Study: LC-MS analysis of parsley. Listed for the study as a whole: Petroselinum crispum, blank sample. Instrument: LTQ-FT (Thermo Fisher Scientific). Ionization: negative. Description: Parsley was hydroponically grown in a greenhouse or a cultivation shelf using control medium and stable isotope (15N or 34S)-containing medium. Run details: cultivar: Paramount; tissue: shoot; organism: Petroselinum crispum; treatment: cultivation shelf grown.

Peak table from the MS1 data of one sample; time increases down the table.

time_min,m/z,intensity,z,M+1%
11.05,622.710,3.1e4,-,-
11.05,522.775,3.1e4,-,-
11.09,722.644,7.8e4,-,-
11.09,890.568,7.0e4,-,-
11.09,806.606,6.9e4,-,-
11.09,892.565,5.0e4,-,-
11.09,724.642,4.6e4,-,-
11.09,1042.523,3.1e4,-,-
11.09,858.620,2.8e4,-,-
11.09,606.736,2.2e4,-,-
11.09,774.665,2.1e4,-,-
11.13,333.059,3.6e4,-,-
11.13,789.644,3.6e4,-,-
11.13,259.022,2.9e4,-,-
11.13,938.622,2.9e4,-,-
11.13,448.831,2.9e4,-,-
11.13,970.667,2.8e4,-,-
11.13,364.869,2.4e4,-,-
11.13,342.983,2.4e4,-,-
11.13,1222.458,2.2e4,-,-
11.16,550.764,1.0e5,-,-
11.16,594.867,6.7e4,-,-
11.16,1054.533,6.4e4,-,-
11.16,884.707,6.4e4,-,-
11.16,700.714,6.0e4,-,-
11.16,603.003,5.8e4,-,-
11.16,684.741,5.6e4,-,-
11.16,852.664,5.5e4,-,-
11.16,516.818,5.5e4,-,-
11.16,510.906,5.3e4,-,-
11.16,690.928,5.1e4,-,-
11.16,784.676,4.7e4,-,-
11.16,800.746,4.5e4,-,-
11.16,868.638,4.5e4,-,-
11.16,854.661,4.3e4,-,-
11.16,212.920,4.3e4,-,-
11.16,888.606,4.3e4,-,-
11.16,968.670,4.0e4,-,-
11.16,762.789,3.6e4,-,-
11.16,426.945,3.5e4,-,-
11.16,954.597,3.5e4,-,-
11.16,1136.497,3.4e4,-,-
11.16,1020.587,3.2e4,-,-
11.16,786.673,2.9e4,-,-
11.16,675.707,2.8e4,-,-
11.16,1036.560,2.7e4,-,-
11.16,886.705,2.7e4,-,-
11.16,702.712,2.5e4,-,-
11.16,502.500,2.5e4,-,-
11.16,1038.561,2.4e4,-,-
11.16,618.752,2.2e4,-,-
11.18,802.647,1.1e5,-,-
11.18,968.572,1.0e5,-,-
11.18,970.571,8.2e4,-,-
11.18,616.753,7.3e4,-,-
11.18,1052.535,7.2e4,-,-
11.18,600.780,5.3e4,-,-
11.18,768.702,4.9e4,-,-
11.18,532.792,4.7e4,-,-
11.18,952.599,4.6e4,-,-
11.18,686.964,4.6e4,-,-
11.18,870.635,4.1e4,-,-
11.18,936.625,3.6e4,-,-
11.18,614.155,3.5e4,-,-
11.18,686.738,2.9e4,-,-
11.18,1052.631,2.8e4,-,-
11.18,1138.496,2.8e4,-,-
11.18,602.778,2.6e4,-,-
11.18,972.570,2.5e4,-,-
11.18,770.700,2.4e4,-,-
11.18,716.784,2.4e4,-,-
11.18,759.668,2.2e4,-,-
11.21,552.761,4.5e4,-,-
11.25,890.577,9.2e4,-,-
11.25,808.613,6.2e4,-,-
11.25,892.575,5.2e4,-,-
11.25,1105.233,2.8e4,-,-
11.25,958.561,2.3e4,-,-
11.25,516.852,2.2e4,-,-
11.28,774.625,7.0e4,-,-
11.28,614.172,6.5e4,-,-
11.28,518.774,6.4e4,-,-
11.28,690.943,6.0e4,-,-
11.28,519.215,5.7e4,1,45
11.28,1026.511,5.6e4,-,-
11.28,316.863,4.6e4,-,-
11.28,738.667,4.0e4,-,-
11.28,310.898,4.0e4,-,-
11.28,944.545,3.7e4,-,-
11.28,480.708,3.2e4,-,-
11.28,622.717,2.9e4,-,-
11.28,822.630,2.8e4,-,-
11.28,518.093,2.6e4,2,102
11.28,554.732,2.3e4,-,-
11.28,960.970,2.3e4,-,-
11.32,620.719,9.6e4,-,-
11.32,484.786,9.4e4,-,-
11.32,348.854,8.7e4,-,-
11.32,736.668,8.2e4,-,-
11.32,858.588,8.1e4,-,-
11.32,400.825,7.4e4,-,-
11.32,602.736,7.3e4,-,-
11.32,536.758,7.0e4,-,-
11.32,820.631,6.2e4,-,-
11.32,788.641,6.1e4,-,-
11.32,654.706,6.1e4,-,-
11.32,860.585,5.7e4,-,-
11.32,942.549,5.1e4,-,-
11.32,570.745,5.1e4,-,-
11.32,704.680,5.0e4,-,-
11.32,790.641,5.0e4,-,-
11.32,672.688,4.5e4,-,-
11.32,562.076,4.4e4,-,-
11.32,615.797,4.2e4,-,-
11.32,264.892,4.2e4,-,-
11.32,706.679,4.0e4,-,-
11.32,479.853,3.5e4,-,-
11.32,912.557,3.4e4,-,-
11.32,368.513,3.2e4,-,-
11.32,840.151,3.0e4,-,-
11.32,1010.534,3.0e4,-,-
11.32,826.639,2.9e4,-,-
11.32,486.785,2.9e4,-,-
11.32,690.664,2.8e4,-,-
11.32,394.858,2.7e4,-,-
11.32,910.602,2.3e4,-,-
11.32,620.761,2.3e4,-,-
11.32,350.851,2.1e4,-,-
11.36,684.698,1.1e5,-,-
11.36,722.654,9.9e4,-,-
11.36,806.616,8.4e4,-,-
11.36,686.696,5.7e4,-,-
11.36,1381.840,4.7e4,-,-
11.36,638.693,4.2e4,-,-
11.36,434.813,4.0e4,-,-
11.36,690.706,3.7e4,-,-
11.36,1142.460,3.6e4,-,-
11.36,858.630,2.8e4,-,-
11.36,921.244,2.7e4,-,-
11.36,502.507,2.6e4,-,-
11.36,516.234,2.5e4,-,-
11.36,368.507,2.4e4,-,-
11.36,1118.883,2.4e4,-,-
11.39,1058.500,7.4e4,-,-
11.39,724.651,6.9e4,-,-
11.39,974.538,6.0e4,-,-
11.39,552.749,4.6e4,-,-
11.39,1060.499,4.4e4,-,-
11.39,1144.459,2.9e4,-,-
11.39,345.468,2.5e4,-,-
11.39,518.342,2.5e4,-,-
11.39,521.095,2.3e4,-,-
11.39,640.691,2.1e4,-,-
11.43,690.933,5.4e4,-,-
11.43,520.341,3.8e4,2,53
11.43,519.715,3.4e4,-,-
11.43,286.853,3.0e4,-,-
11.43,1129.422,2.1e4,-,-
11.47,708.657,7.8e4,-,-
11.47,540.735,6.2e4,-,-
11.47,792.618,6.1e4,-,-
11.47,454.776,5.7e4,-,-
11.47,483.075,5.2e4,-,-
11.47,846.080,4.6e4,-,-
11.47,841.133,4.3e4,-,-
11.47,610.571,3.9e4,-,-
11.47,794.617,3.7e4,-,-
11.47,481.781,3.2e4,-,-
11.47,480.815,2.2e4,-,-
11.51,622.698,9.7e4,-,-
11.51,538.737,9.5e4,-,-
11.51,706.659,9.2e4,-,-
11.51,624.696,8.9e4,-,-
11.51,790.621,8.4e4,-,-
11.51,561.199,7.4e4,-,-
11.51,876.581,7.2e4,-,-
11.51,874.582,7.2e4,-,-
11.51,748.649,7.1e4,-,-
11.51,614.193,7.0e4,-,-
11.51,212.920,6.6e4,-,-
11.51,958.545,6.3e4,-,-
11.51,960.542,6.1e4,-,-
11.51,552.776,4.9e4,-,-
11.51,1105.540,4.9e4,-,-
11.51,370.814,4.7e4,-,-
11.51,520.467,4.3e4,2,53
11.51,517.348,4.2e4,-,-
11.51,482.104,4.2e4,-,-
11.51,517.969,3.9e4,-,-
11.51,760.669,3.9e4,-,-
11.51,456.773,3.5e4,-,-
11.51,1042.506,3.5e4,-,-
11.51,1044.504,3.4e4,-,-
11.51,870.636,3.2e4,-,-
11.51,626.693,3.0e4,-,-
11.51,502.524,2.9e4,-,-
11.51,613.696,2.9e4,-,-
11.51,518.716,2.8e4,-,-
11.51,962.540,2.6e4,-,-
11.51,516.729,2.2e4,-,-
11.51,448.262,2.1e4,-,-
11.51,1046.501,2.1e4,-,-
11.55,517.720,9.8e4,-,-
11.55,562.956,9.4e4,-,-
11.55,750.211,8.9e4,-,-
11.55,614.745,8.6e4,-,-
11.55,747.095,7.2e4,-,-
11.55,673.226,7.1e4,-,-
11.55,675.755,7.1e4,-,-
11.55,690.953,7.0e4,-,-
11.55,1124.128,6.7e4,-,-
11.55,600.780,6.7e4,-,-
11.55,560.325,5.6e4,-,-
11.55,677.027,5.6e4,-,-
11.55,674.488,4.8e4,-,-
11.55,1125.887,4.8e4,-,-
11.55,480.494,4.7e4,-,-
11.55,789.657,4.6e4,-,-
11.55,516.976,4.0e4,2,60
11.55,1348.941,4.0e4,-,-
11.55,602.778,3.8e4,-,-
11.55,481.136,3.8e4,-,-
11.55,671.968,3.7e4,-,-
11.55,518.840,3.5e4,-,-
11.55,751.779,3.3e4,-,-
11.55,1222.457,3.3e4,-,-
11.55,450.507,3.3e4,-,-
11.55,928.593,3.2e4,-,-
11.55,483.725,3.2e4,-,-
11.55,561.637,3.1e4,-,-
11.55,954.596,2.8e4,-,-
11.55,750.994,2.8e4,-,-
11.55,670.716,2.7e4,-,-
11.55,611.956,2.5e4,-,-
11.55,519.590,2.5e4,-,-
11.55,325.158,2.4e4,-,-
11.55,450.790,2.4e4,-,-
11.55,845.086,2.4e4,-,-
11.55,448.541,2.4e4,-,-
11.55,611.609,2.3e4,-,-
11.58,1054.533,1.2e5,-,-
11.58,964.836,1.0e5,-,-
11.58,962.256,1.0e5,-,-
11.58,684.740,9.8e4,-,-
11.58,843.105,9.7e4,-,-
11.58,852.664,8.7e4,-,-
11.58,959.688,8.0e4,-,-
11.58,212.921,7.9e4,-,-
11.58,768.701,7.7e4,-,-
11.58,673.754,7.3e4,-,-
11.58,614.182,7.3e4,-,-
11.58,1120.626,7.3e4,-,-
11.58,888.607,7.1e4,-,-
11.58,967.431,7.1e4,-,-
11.58,563.838,7.1e4,-,-
11.58,589.792,7.0e4,-,-
11.58,612.650,6.7e4,-,-
11.58,552.766,6.4e4,-,-
11.58,1138.495,6.3e4,-,-
11.58,757.715,6.2e4,-,-
11.58,1127.652,6.1e4,-,-
11.58,1122.374,6.0e4,-,-
11.58,804.645,6.0e4,-,-
11.58,1136.498,5.8e4,-,-
11.58,841.676,5.8e4,-,-
11.58,925.638,5.8e4,-,-
11.58,432.857,5.7e4,-,-
11.58,854.662,5.3e4,-,-
11.58,784.675,5.3e4,-,-
11.58,1105.509,4.7e4,-,-
11.58,966.132,4.6e4,-,-
11.58,1381.874,4.6e4,-,-
11.58,1343.902,4.6e4,-,-
11.58,759.713,4.4e4,-,-
11.58,1354.020,4.2e4,-,-
11.58,686.738,4.1e4,-,-
11.58,843.673,4.0e4,-,-
11.58,927.635,3.9e4,-,-
11.58,560.762,3.9e4,-,-
11.58,847.076,3.8e4,-,-
11.58,938.622,3.8e4,-,-
11.58,348.896,3.7e4,-,-
11.58,505.831,3.6e4,-,-
11.58,839.171,3.5e4,-,-
11.58,759.668,3.5e4,-,-
11.58,770.698,3.5e4,-,-
11.58,674.708,3.4e4,-,-
11.58,675.707,3.4e4,-,-
11.58,1022.584,3.2e4,-,-
11.58,1020.587,3.2e4,-,-
11.58,518.816,2.8e4,-,-
11.58,1011.596,2.7e4,-,-
11.58,963.544,2.5e4,-,-
11.58,849.701,2.5e4,-,-
11.58,481.996,2.4e4,-,-
11.58,425.205,2.2e4,-,-
11.58,517.224,2.2e4,-,-
11.58,482.859,2.1e4,-,-
11.58,957.134,2.1e4,-,-
11.58,562.515,2.1e4,-,-
11.62,516.819,8.4e4,-,-
11.62,520.718,5.5e4,-,-
11.62,636.723,5.1e4,-,-
11.62,720.684,5.0e4,-,-
11.62,936.625,4.7e4,-,-
11.62,1220.459,4.7e4,-,-
11.62,1056.533,4.4e4,-,-
11.62,1009.599,3.6e4,-,-
11.62,518.466,3.3e4,2,94
11.62,421.870,3.2e4,-,-
11.62,921.261,3.2e4,-,-
11.62,345.481,3.1e4,-,-
11.62,843.630,3.1e4,-,-
11.62,502.514,3.0e4,-,-
11.62,724.758,2.9e4,-,-
11.66,607.803,5.2e4,-,-
11.66,309.023,4.5e4,-,-
11.66,634.814,3.3e4,-,-
11.66,691.765,3.1e4,-,-
11.66,523.842,3.0e4,-,-
11.66,560.907,3.0e4,-,-
11.69,392.984,5.0e4,-,-
11.69,886.697,3.0e4,-,-
11.69,644.868,3.0e4,-,-
11.69,614.205,2.4e4,-,-
11.72,225.061,4.7e4,-,-
11.76,396.946,4.4e4,-,-
11.76,312.984,3.1e4,-,-
11.79,329.087,5.2e4,-,-
11.79,413.048,4.4e4,-,-
11.79,513.112,4.2e4,-,-
11.79,229.023,3.2e4,-,-
11.79,471.076,3.0e4,-,-
11.82,487.178,8.1e4,1,22
11.82,291.131,5.5e4,-,-
11.82,316.055,2.1e4,-,-
11.86,415.157,3.8e4,-,-
11.93,465.146,2.4e4,-,-
11.93,146.045,2.3e4,-,-
11.96,195.051,7.9e4,-,-
11.96,435.135,4.4e4,-,-
11.96,293.099,2.5e4,-,-
11.96,391.109,2.3e4,-,-
12.00,195.050,8.5e4,-,-
12.00,416.141,6.8e4,-,-
12.00,312.093,2.6e4,-,-
12.00,581.208,2.5e4,-,-
12.00,445.099,2.4e4,-,-
12.04,375.114,9.8e4,1,13
12.04,215.032,6.8e4,-,-
12.04,331.055,6.2e4,-,-
12.04,207.050,5.2e4,-,-
12.04,417.125,3.7e4,-,-
12.04,298.114,2.4e4,-,-
12.04,782.283,2.4e4,-,-
12.04,237.061,2.3e4,-,-
12.04,619.163,2.1e4,-,-
12.06,146.045,8.1e4,-,-
12.06,457.096,4.2e4,-,-
12.06,1177.400,3.8e4,-,-
12.06,395.096,3.0e4,-,-
12.06,312.130,2.8e4,-,-
12.06,403.148,2.2e4,-,-
12.10,279.048,1.0e5,-,-
12.10,215.032,7.0e4,-,-
12.10,356.120,6.7e4,-,-
12.10,217.048,4.8e4,-,-
12.10,146.046,2.6e4,-,-
12.10,217.030,2.4e4,-,-
12.10,689.238,2.1e4,-,-
12.13,405.125,8.5e4,-,-
12.13,355.088,4.0e4,-,-
12.13,690.940,3.5e4,-,-
12.13,1381.863,3.0e4,-,-
12.13,1105.495,2.8e4,-,-
12.13,223.046,2.2e4,-,-
12.15,181.071,9.3e4,-,-
12.15,219.045,3.2e4,-,-
12.15,427.122,2.9e4,-,-
12.15,314.145,2.3e4,-,-
12.18,614.181,3.7e4,-,-
12.18,517.141,3.6e4,-,-
12.18,327.141,2.9e4,-,-
12.18,397.112,2.4e4,-,-
12.18,239.077,2.1e4,-,-
12.22,217.048,1.1e5,-,-
12.22,439.085,5.8e4,-,-
12.22,419.140,5.7e4,-,-
12.22,179.056,3.4e4,-,-
12.22,401.124,2.6e4,-,-
12.26,399.127,6.9e4,-,-
12.26,461.127,4.7e4,-,-
12.26,690.914,3.9e4,-,-
12.26,357.126,3.1e4,-,-
12.26,552.735,3.0e4,-,-
12.26,513.122,3.0e4,-,-
12.26,407.140,2.9e4,-,-
12.26,219.046,2.8e4,-,-
12.26,279.039,2.3e4,-,-
12.26,293.064,2.3e4,-,-
